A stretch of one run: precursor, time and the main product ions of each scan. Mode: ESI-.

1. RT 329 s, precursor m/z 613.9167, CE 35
strong (>30%): 367.8994 471.8234 521.6630 524.1555 567.7934 583.3204 591.1476
medium (5-30%): 421.5163 494.0287 569.5314

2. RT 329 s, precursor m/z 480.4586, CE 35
strong (>30%): 334.8169 389.8326 390.9519 406.7666 433.7241 434.8889 435.8178 461.7621 471.1500
medium (5-30%): 281.1803

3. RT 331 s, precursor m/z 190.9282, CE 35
strong (>30%): 146.9206

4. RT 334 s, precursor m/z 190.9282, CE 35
strong (>30%): 146.9416

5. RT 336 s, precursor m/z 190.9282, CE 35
strong (>30%): 146.8867

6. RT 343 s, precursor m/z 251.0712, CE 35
strong (>30%): 207.0883 220.1356 233.0331
medium (5-30%): 96.9626 205.0558 207.9133 220.8339
weak (<5%): 173.1595

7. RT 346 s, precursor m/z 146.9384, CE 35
strong (>30%): 102.8945

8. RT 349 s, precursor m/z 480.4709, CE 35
strong (>30%): 333.9558 335.0607 407.9386 418.3584 433.8056 434.9986 436.8252 446.9038 461.9220
medium (5-30%): 373.9120

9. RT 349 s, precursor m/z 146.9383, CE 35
strong (>30%): 102.8486

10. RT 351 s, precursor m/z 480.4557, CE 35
strong (>30%): 406.7697 433.8750
medium (5-30%): 335.0014 349.9297 382.9820 436.0073 437.8138 461.7664 462.9435 465.7921

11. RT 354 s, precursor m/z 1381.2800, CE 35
strong (>30%): 1312.0815 1353.7452

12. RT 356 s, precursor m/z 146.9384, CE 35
strong (>30%): 102.9094

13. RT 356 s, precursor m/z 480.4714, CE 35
strong (>30%): 333.0738 391.9652 435.9730 457.9230 461.8195
medium (5-30%): 335.1824 337.0457 415.9480 451.6515 452.3409

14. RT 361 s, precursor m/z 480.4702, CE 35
strong (>30%): 433.9864 435.9279 436.7281
medium (5-30%): 264.3023 333.9415 389.8623 405.1500 406.8153 434.8564 444.1795

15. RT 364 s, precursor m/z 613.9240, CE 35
strong (>30%): 521.9465 595.7600
medium (5-30%): 567.4635 568.1064 569.7822 591.1544

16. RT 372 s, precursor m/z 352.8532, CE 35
strong (>30%): 262.8158
medium (5-30%): 190.7948 218.9230 264.8272 306.9540 308.9209 334.7059
weak (<5%): 336.3940

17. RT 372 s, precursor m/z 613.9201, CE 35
strong (>30%): 261.9034 380.1826 529.9700 567.7214 568.9084 570.4645 590.2556 605.2209
medium (5-30%): 523.5767

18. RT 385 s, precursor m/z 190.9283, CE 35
strong (>30%): 146.9105

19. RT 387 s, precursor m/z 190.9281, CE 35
strong (>30%): 146.9187

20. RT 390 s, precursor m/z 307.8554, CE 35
strong (>30%): 263.8629

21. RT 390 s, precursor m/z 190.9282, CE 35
strong (>30%): 146.8911

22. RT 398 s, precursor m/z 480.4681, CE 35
strong (>30%): 353.6979 433.3941 434.8784 436.4286 448.7027 461.9068 462.8014
medium (5-30%): 346.2952 412.3015 470.9797

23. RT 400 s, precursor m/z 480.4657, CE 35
strong (>30%): 408.0408 434.0172 435.2049 436.1274 457.4268
medium (5-30%): 389.9308 392.8964 393.8652 445.8785 462.2541

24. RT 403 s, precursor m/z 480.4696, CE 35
strong (>30%): 333.9536 334.8600 362.9680 433.9082 461.8257 462.8069
medium (5-30%): 168.8729 434.8534 435.7283 464.7029

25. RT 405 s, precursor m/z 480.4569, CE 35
strong (>30%): 411.9145 433.7456 461.7860
medium (5-30%): 334.7313 390.8723 406.0723 450.1635 462.7932 464.9530 471.9757

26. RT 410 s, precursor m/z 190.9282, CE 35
strong (>30%): 146.8627

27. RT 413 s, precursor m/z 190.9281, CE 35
strong (>30%): 146.8780

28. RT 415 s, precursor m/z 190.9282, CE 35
strong (>30%): 146.8615

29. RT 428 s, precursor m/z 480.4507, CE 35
strong (>30%): 433.4165 434.3114 457.2012 457.8650 461.8113 463.0118 471.4632
medium (5-30%): 336.8472 389.8014 435.8488

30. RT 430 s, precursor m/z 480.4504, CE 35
strong (>30%): 335.0562 380.6774 389.9558 434.8510 462.9298
medium (5-30%): 332.9585 443.8830 460.9316 471.0388

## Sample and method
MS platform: LTQ-FT (Thermo Fisher Scientific)
Sample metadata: a blank or control run
Data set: LC-MS analysis of parsley
